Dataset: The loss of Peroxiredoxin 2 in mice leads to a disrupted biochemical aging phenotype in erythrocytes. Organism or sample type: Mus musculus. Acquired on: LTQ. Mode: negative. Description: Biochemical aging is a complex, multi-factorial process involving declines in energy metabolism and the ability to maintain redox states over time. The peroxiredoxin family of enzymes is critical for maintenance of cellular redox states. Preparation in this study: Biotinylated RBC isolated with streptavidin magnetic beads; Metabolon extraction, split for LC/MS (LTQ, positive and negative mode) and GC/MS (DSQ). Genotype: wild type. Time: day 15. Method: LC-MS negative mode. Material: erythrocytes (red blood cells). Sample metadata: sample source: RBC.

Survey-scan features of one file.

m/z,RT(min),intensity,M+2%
407.5,5.61,1.4e4,-
807.4,5.62,7.6e4,-
884.6,5.62,5.5e4,-
416.3,5.62,5.2e4,-
378.1,5.62,2.9e4,-
649.9,5.62,2.1e4,-
431.1,5.62,2.1e4,-
417.4,5.62,1.8e4,-
313.1,5.62,1.7e4,-
493.4,5.62,1.5e4,-
318.6,5.63,2.9e7,2
317.8,5.63,9.0e6,-
637.4,5.63,7.1e6,5
636.5,5.63,3.4e6,-
635.6,5.63,1.1e6,-
364.3,5.63,3.4e5,7
634.7,5.63,2.6e5,-
379.3,5.63,7.0e4,-
658.9,5.63,2.9e4,-
301.3,5.63,2.9e4,-
362.5,5.63,2.8e4,-
764.5,5.63,2.7e4,-
465.4,5.63,2.0e4,-
661.0,5.63,2.0e4,-
337.0,5.63,1.8e4,-
788.7,5.63,1.8e4,-
820.3,5.63,1.6e4,-
531.2,5.63,1.4e4,-
726.1,5.63,1.3e4,-
316.8,5.63,1.1e6,-
315.8,5.63,1.7e5,-
363.5,5.63,1.6e5,-
402.4,5.63,6.3e4,-
500.3,5.63,5.1e4,-
659.6,5.63,4.8e4,-
532.3,5.63,4.1e4,20
415.4,5.63,2.9e4,-
722.2,5.63,2.3e4,-
572.7,5.63,2.0e4,-
400.9,5.63,1.3e4,-
